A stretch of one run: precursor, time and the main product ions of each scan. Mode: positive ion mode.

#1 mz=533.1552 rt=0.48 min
mz,intensity
127.0376,8
145.0490,9
182.0306,12
191.0389,51
200.0439,82
209.0489,23
219.0181,6
261.0274,10
263.0617,16
272.0660,53
279.0399,22
281.0708,100
321.0508,13
322.0570,6
353.0958,6
362.0975,35
399.0840,10
441.0926,6

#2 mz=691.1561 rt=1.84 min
mz,intensity
219.0194,4
237.0263,9
257.0124,3
263.0227,3
271.0305,3
275.0227,5
349.0891,24
350.0918,4
365.0559,26
365.1075,25
366.0622,4
366.1037,5
383.0649,100
384.0695,16
385.0679,3
401.0750,6
511.0767,3
691.1501,8

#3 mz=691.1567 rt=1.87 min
mz,intensity
201.0073,3
219.0211,4
237.0264,10
245.0139,2
275.0250,5
289.0371,4
293.0337,3
349.0903,18
350.0981,2
365.0573,27
365.1061,26
366.0623,6
366.1106,3
383.0649,100
384.0681,19
385.0707,4
401.0781,7
691.1544,9

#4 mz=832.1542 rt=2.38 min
mz,intensity
211.1300,100
212.1339,12
213.1385,3
644.0090,23

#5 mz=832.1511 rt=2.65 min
mz,intensity
211.0932,3
211.1301,100
212.1327,10
365.1043,4
644.0114,13
645.0164,2

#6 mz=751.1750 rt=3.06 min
mz,intensity
219.0188,6
237.0276,11
251.0244,3
293.0324,3
305.0327,7
319.0522,4
323.0419,3
379.0988,3
395.0653,31
396.0677,6
413.0754,100
414.0800,20
415.0842,3
431.0842,9
432.0867,3
455.0833,3
571.1144,3
751.1776,9

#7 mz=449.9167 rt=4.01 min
mz,intensity
120.0823,21
129.0976,6
199.1072,9
217.1356,7
227.1011,12
287.0558,100
288.0597,17

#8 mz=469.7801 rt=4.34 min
mz,intensity
89.0594,100
133.0842,95
177.1129,97
221.1374,35

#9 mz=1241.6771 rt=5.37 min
mz,intensity
441.3083,100
649.3190,58
730.9527,72
731.4526,56
734.3715,58
734.8746,53
807.9079,66
808.4064,49
864.4473,67
864.9542,77
920.9935,61
921.4944,62
1131.0740,54
1131.5770,75
1132.0792,47
1151.6945,92
1152.6957,47
1241.6888,47

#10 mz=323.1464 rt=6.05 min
mz,intensity
209.1504,100
210.1530,8
247.1203,4
321.2730,14
323.1501,17

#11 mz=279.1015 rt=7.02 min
mz,intensity
145.0272,5
152.0617,12
165.0720,16
166.0759,7
167.0865,100
168.0873,9
177.0687,28
178.0770,39
179.0841,25
194.0731,14
195.0812,50
196.0826,7
198.9666,4
205.0770,19
223.0318,4
223.0750,45

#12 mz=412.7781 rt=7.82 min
mz,intensity
86.0970,6
136.9281,5
163.0152,26
184.0739,12
311.1852,6
319.1972,26
329.1995,8
337.1368,5
337.2048,100
338.2088,22
339.2030,7
340.2269,5
341.2339,10
355.2201,15
359.2469,14

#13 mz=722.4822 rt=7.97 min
mz,intensity
89.0594,52
107.0267,90
109.0255,17
133.0849,40
141.1669,15
151.0517,82
153.0506,28
177.1120,20
184.0766,28
185.1944,17
195.0757,36
197.0775,23
229.2143,29
337.2013,20
365.1018,24
578.5201,15
579.5338,18
722.4817,100

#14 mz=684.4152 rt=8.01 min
mz,intensity
647.4351,6
684.4155,100

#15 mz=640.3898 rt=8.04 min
mz,intensity
153.0467,3
603.4052,8
640.3883,100

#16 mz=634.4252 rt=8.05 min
mz,intensity
107.0276,7
109.0192,4
109.1009,10
133.0866,7
151.0520,16
153.0487,5
155.1053,10
173.1142,6
177.1108,6
195.0794,9
229.1444,5
265.2548,5
339.2909,5
477.2404,4
493.3882,100
494.3935,32
495.3954,5
634.4272,12

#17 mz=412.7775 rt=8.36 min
mz,intensity
124.9977,12
163.0160,17
313.2079,5
319.1942,24
320.1994,9
331.2162,19
337.2048,100
338.2087,18
339.2174,8
341.2404,6
355.2139,13
356.2225,6
357.2389,7
359.2476,7

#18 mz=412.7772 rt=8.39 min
mz,intensity
86.0964,7
124.9970,11
154.9413,4
163.0140,19
184.0735,7
216.9773,5
319.1963,17
331.2119,4
337.2049,100
338.2106,24
339.2175,9
341.2449,10
355.2194,17
359.2452,10

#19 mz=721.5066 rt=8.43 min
mz,intensity
149.1322,2
184.0723,10
185.0758,3
577.5210,4
578.5366,4
579.5364,5
721.5067,100

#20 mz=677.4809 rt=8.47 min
mz,intensity
184.0736,14
353.2676,7
365.1075,3
495.4074,10
677.4823,100

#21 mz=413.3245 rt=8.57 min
mz,intensity
86.0941,2
124.9989,2
163.0166,2
181.0258,2
184.0717,3
216.9770,2
319.1924,7
337.2052,31
338.2083,9
339.2216,3
341.2359,2
355.2162,4
359.2467,4
413.3240,100

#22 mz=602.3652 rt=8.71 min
mz,intensity
133.0848,7
309.2785,37
310.2787,16
365.1086,6
602.3624,100

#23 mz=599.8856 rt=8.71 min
mz,intensity
309.2788,100
310.2811,18
365.0982,19
558.0238,15

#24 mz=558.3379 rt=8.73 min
mz,intensity
309.2797,28
310.2778,4
558.3351,100

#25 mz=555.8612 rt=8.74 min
mz,intensity
140.0666,11
309.2794,100
310.2800,19

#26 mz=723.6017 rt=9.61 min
mz,intensity
184.0733,7
361.2727,8
362.2781,2
364.2596,3
579.5316,5
580.5345,2
723.6007,100

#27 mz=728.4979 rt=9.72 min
mz,intensity
184.0734,38
337.2695,6
339.2916,5
589.4917,6
589.5548,44
590.5568,14
591.5818,5
728.4983,100

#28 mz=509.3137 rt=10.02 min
mz,intensity
184.0735,3
507.3385,3
509.3160,100

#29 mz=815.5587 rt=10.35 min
mz,intensity
86.0960,1
125.0008,3
184.0726,100
185.0757,7
186.0801,2
365.1020,2
389.2543,1
447.2937,2
505.3330,1
621.4167,2
622.4177,1
679.4693,1
737.5095,2
759.5388,1
795.5441,1
812.6168,10
813.6236,6
815.5596,40

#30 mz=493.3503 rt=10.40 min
mz,intensity
183.1711,7
242.2869,10
265.1387,6
270.3171,13
271.1937,23
272.1931,7
293.1653,9
327.2536,18
329.2602,6
365.1049,8
383.3135,25
405.3014,14
493.3536,100

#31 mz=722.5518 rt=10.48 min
mz,intensity
184.0717,9
337.2722,3
578.5244,6
722.5536,100

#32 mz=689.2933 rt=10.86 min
mz,intensity
184.0717,3
243.1614,5
271.1914,5
293.1778,2
355.2886,2
383.3213,3
405.2907,2
411.3505,14
412.3528,3
433.3297,5
521.2924,2
521.3823,100
522.3839,30
523.3817,5
547.3944,2
686.4484,2
687.4562,3

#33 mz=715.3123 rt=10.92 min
mz,intensity
243.1592,4
265.1399,3
319.1839,2
365.1068,2
409.3323,5
431.3155,2
437.3618,6
438.3683,2
459.3454,5
497.2763,6
498.2944,2
547.3965,100
548.4021,29
549.4020,7
573.4889,11
574.4875,3
712.4362,2
713.4932,2

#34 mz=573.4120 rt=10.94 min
mz,intensity
127.1124,6
271.1883,15
272.1939,5
293.1691,5
365.1050,4
407.3120,5
463.3695,9
485.3618,4
573.4137,100

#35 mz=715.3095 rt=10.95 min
mz,intensity
243.1598,8
291.1951,4
365.1027,8
437.3603,5
547.3969,100
548.4002,39
549.3981,7
573.4172,9
573.4842,26
574.4862,11
575.4993,7
577.5200,7
578.5350,4
713.4849,5

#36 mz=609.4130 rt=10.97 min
mz,intensity
236.2379,7
365.1059,9
447.2871,5
606.4799,5
607.4240,5
607.4960,6
609.4108,100

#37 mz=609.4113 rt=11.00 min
mz,intensity
365.1046,6
447.2955,6
606.4854,5
609.4105,100

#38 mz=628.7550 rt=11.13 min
mz,intensity
327.2586,14
365.1038,15
366.1089,5
510.4258,5
625.4446,7
626.4085,5
628.7589,100

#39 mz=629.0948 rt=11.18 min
mz,intensity
157.1017,4
186.1231,3
327.2526,9
355.2886,10
356.2833,4
365.0556,3
365.1086,17
380.7423,3
381.2987,5
383.3085,3
409.2644,5
447.2822,4
496.3390,3
505.3335,3
521.4567,6
585.5302,3
621.4111,3
629.0906,100

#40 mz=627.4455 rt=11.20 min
mz,intensity
327.2542,15
328.2535,8
353.2737,9
355.2849,16
365.1043,21
381.3039,8
438.7972,9
467.3059,14
467.8099,8
505.3301,15
542.0097,13
563.3770,10
621.4240,13
623.0352,8
623.9658,8
624.0349,100
625.0360,20

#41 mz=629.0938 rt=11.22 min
mz,intensity
183.1726,4
313.2010,3
327.2354,4
353.2623,3
355.2776,4
365.1039,3
383.3173,4
505.3351,3
521.4703,3
563.3848,4
621.4161,4
626.4454,3
629.0939,100

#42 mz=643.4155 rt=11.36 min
mz,intensity
95.0918,6
117.0904,7
293.2089,9
355.2832,12
465.4011,10
466.4005,6
487.3805,6
559.4348,9
575.3244,5
575.4294,100
576.4307,26
577.4322,6
640.4131,11
641.4445,6

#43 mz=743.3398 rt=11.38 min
mz,intensity
184.0735,10
271.1947,2
293.1664,2
297.2097,3
383.3198,3
405.2946,6
465.3939,6
466.4018,3
487.3719,4
575.4290,100
576.4319,44
577.4311,4
599.5061,12
600.5072,8
601.4490,2
605.5606,4
606.5568,3
741.0598,2

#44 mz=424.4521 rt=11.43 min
mz,intensity
172.1689,5
185.0374,4
200.2002,11
203.0540,7
256.2624,6
365.1038,19
366.1057,3
424.4536,100

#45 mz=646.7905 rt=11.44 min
mz,intensity
155.0688,40
265.1767,48
351.2245,42
365.1068,100
389.2384,59
391.2510,68
409.2721,46
429.2854,55
447.2940,47
467.3054,53
467.8122,49
493.4261,39
505.3352,49
515.4067,45
535.4506,58
621.4203,57
632.7429,55

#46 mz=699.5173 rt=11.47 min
mz,intensity
291.1935,19
293.2065,4
317.2081,8
365.1044,20
366.1088,4
381.3069,3
383.3152,4
409.3422,3
431.3150,3
561.4498,18
562.4536,12
611.4666,7
612.4636,5
613.4788,3
648.4384,3
696.7991,4
699.5162,100

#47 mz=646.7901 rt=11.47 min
mz,intensity
365.1038,100
380.2512,39
389.2564,29
409.2645,30
409.7673,25
423.2612,26
493.4245,24
563.3848,39
621.4017,22

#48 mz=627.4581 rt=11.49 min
mz,intensity
183.1726,10
203.0515,5
327.2567,10
349.2351,5
365.1075,10
405.3027,9
517.4279,17
540.4022,6
542.0110,6
561.4491,29
562.4642,5
563.4328,16
624.0306,31
627.4604,100

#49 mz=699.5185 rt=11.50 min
mz,intensity
317.2122,12
318.2062,3
319.2238,5
365.1061,20
366.1010,3
383.3142,5
417.2674,3
443.2838,7
561.4460,6
562.4551,3
563.4385,5
611.4635,6
612.4758,3
614.4793,3
628.4642,3
648.1016,5
696.8064,4
699.5167,100

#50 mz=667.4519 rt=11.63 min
mz,intensity
355.2815,12
365.1046,31
383.3152,13
389.2437,6
409.2672,6
613.4889,7
651.4316,5
664.5220,7
665.5226,7
667.4507,100

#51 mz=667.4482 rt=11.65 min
mz,intensity
271.2235,4
355.2871,3
365.1066,14
383.3200,5
438.7960,3
565.4745,6
621.4297,3
651.4322,4
651.7601,3
665.5250,4
667.4518,100

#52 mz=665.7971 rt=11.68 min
mz,intensity
365.1068,100
366.1127,18
380.2505,19
383.3130,30
389.2442,19
409.2691,40
447.2924,30
452.2920,28
475.3053,24
505.3391,18
510.3216,18
539.8555,20
565.4886,28
651.7714,21
663.4569,24
663.5428,22

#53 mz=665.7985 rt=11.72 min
mz,intensity
136.0622,64
175.1343,41
355.2857,50
365.1118,100
380.2470,54
409.7646,40
423.2630,47
438.7967,50
447.2980,52
467.3106,71
496.3342,48
591.3653,42
621.4134,48
651.7640,78
652.1219,47
663.4595,52

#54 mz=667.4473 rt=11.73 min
mz,intensity
351.2290,3
355.2825,3
365.1029,6
409.2683,3
438.2906,4
467.3174,2
505.3392,3
539.3437,2
667.4510,100

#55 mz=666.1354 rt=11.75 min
mz,intensity
233.1732,59
365.0950,60
409.2676,100
438.2901,94
447.2930,62
577.4492,68
621.4103,64

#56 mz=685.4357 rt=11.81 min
mz,intensity
685.2485,1
685.2799,1
685.4354,100

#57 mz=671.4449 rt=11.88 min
mz,intensity
293.2143,5
299.2247,9
381.3018,3
383.3188,4
409.3185,3
410.3304,2
419.2793,3
431.3138,3
493.4253,9
515.4109,4
603.3277,3
603.4597,100
604.4631,44
605.4678,6
668.1249,8
668.4476,6
668.7869,2
669.4293,4

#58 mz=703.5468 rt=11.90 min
mz,intensity
291.1967,4
293.2101,4
319.2264,9
320.2318,3
321.2371,7
365.1030,12
383.3086,5
409.3319,3
445.2954,5
447.3071,6
448.3125,3
585.4493,2
591.4881,2
613.4785,9
614.4822,3
615.4933,4
701.5319,92
703.5469,100

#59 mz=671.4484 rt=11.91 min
mz,intensity
293.2135,6
321.2099,3
365.1004,8
383.3195,6
493.4281,6
515.4132,4
521.4541,3
543.4371,3
587.4652,5
603.4597,100
604.4666,35
605.4666,7
667.7849,6
668.1229,8
668.3826,3
668.4263,3
668.4705,5
669.4302,5

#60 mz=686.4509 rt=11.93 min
mz,intensity
335.2621,5
447.2966,5
452.7865,4
475.2950,4
481.2968,4
510.3262,3
525.3547,3
539.3588,4
601.4792,3
602.4878,5
603.4659,4
629.4745,22
630.4774,8
631.4874,4
649.4080,4
650.4200,3
670.7802,10
686.4500,100

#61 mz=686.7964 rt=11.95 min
mz,intensity
365.1107,4
438.2821,3
438.7915,3
447.2917,4
496.3314,3
516.3436,3
601.4937,3
616.5007,3
629.4769,9
630.4885,5
679.4617,3
686.7981,100

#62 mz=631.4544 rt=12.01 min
mz,intensity
90.9759,8
307.2047,2
327.2513,4
335.2553,3
407.3186,2
519.4421,4
563.3713,2
563.4671,100
564.4683,39
565.4713,8
629.4758,29
629.5490,2
631.4482,2

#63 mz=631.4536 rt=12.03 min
mz,intensity
90.9785,5
285.2428,3
563.4641,100
564.4674,42
565.4756,11
628.7596,3
629.4745,12

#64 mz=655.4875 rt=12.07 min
mz,intensity
355.2879,4
365.1039,4
377.2675,4
405.3037,3
545.4607,4
589.4799,100
590.4830,28
591.4683,13
592.4717,4
655.4923,41

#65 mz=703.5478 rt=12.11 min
mz,intensity
211.2054,2
293.2104,7
294.2138,2
319.2246,2
321.2371,12
322.2471,3
365.1043,13
383.3162,4
384.3232,2
411.3460,3
475.3421,5
533.3328,3
587.4621,6
588.4708,3
690.1306,2
690.7981,2
701.5345,25
703.5482,100

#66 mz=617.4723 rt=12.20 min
mz,intensity
353.2673,14
365.1161,18
393.9726,34
413.9813,21
455.9831,22
475.9934,21
477.9862,27
507.4452,20
540.0078,100
558.0145,44
615.4938,41
615.5879,44
617.4803,92

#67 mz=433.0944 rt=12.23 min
mz,intensity
185.0419,17
203.0508,21
204.0586,4
226.9539,3
267.0492,4
365.1057,100
366.1092,13
367.1121,6
431.3048,5

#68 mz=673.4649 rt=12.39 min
mz,intensity
90.9771,3
327.2516,11
328.2521,3
349.2380,8
355.2867,3
383.3158,4
405.2967,3
411.3472,4
433.3343,4
467.4124,7
489.3966,3
495.4427,3
517.4206,3
603.4968,7
604.5043,4
605.4761,100
606.4753,39
607.4832,10

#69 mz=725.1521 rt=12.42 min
mz,intensity
319.2245,14
321.2420,9
409.3313,19
410.3302,8
411.3505,8
417.2454,7
447.3097,7
481.3037,11
603.5311,9
605.4754,9
613.4779,8
641.5073,9
649.4378,6
685.4435,11
686.4444,8
709.7954,7
725.1486,100

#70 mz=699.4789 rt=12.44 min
mz,intensity
99.0796,3
155.1507,3
293.2112,3
327.2541,7
349.2358,4
381.3040,3
383.3128,7
403.2835,3
411.3434,3
437.3627,4
493.4227,8
515.4035,3
577.5200,4
631.3735,3
631.4924,100
632.5016,47
633.4900,9

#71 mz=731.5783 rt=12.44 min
mz,intensity
319.2251,7
321.2368,7
323.2552,5
339.2942,3
409.3353,5
412.3536,2
475.3481,5
605.4761,4
613.4858,4
615.4960,4
621.5425,3
641.5153,5
643.5251,6
706.4869,2
706.8199,4
728.4740,2
729.5645,77
731.5769,100

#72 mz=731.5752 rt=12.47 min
mz,intensity
99.0830,3
121.1051,3
319.2222,16
321.2390,12
323.2505,6
409.3357,4
411.3448,4
445.2971,5
447.3143,5
449.3255,3
473.3268,4
605.4763,8
641.5029,4
663.5033,3
667.7939,3
706.5013,3
729.5634,95
731.5784,100

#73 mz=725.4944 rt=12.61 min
mz,intensity
355.2842,4
377.2696,5
389.2502,3
407.3164,3
429.3071,4
547.4739,4
570.4572,3
591.4903,3
592.4974,3
657.5073,100
658.5105,40
659.5159,9
661.5377,5
685.4314,5
725.4924,31

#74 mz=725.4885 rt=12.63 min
mz,intensity
355.2821,9
365.1150,6
377.2549,6
377.2852,6
429.3067,5
547.4750,5
591.4916,6
657.5096,100
658.5121,49
659.5092,12
685.4307,12
686.4286,4
725.4932,63

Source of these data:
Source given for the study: food metagenome
Instrument: maXis
Run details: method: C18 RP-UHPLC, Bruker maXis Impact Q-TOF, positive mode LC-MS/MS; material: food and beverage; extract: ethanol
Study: Global Foodomics dataset 3500
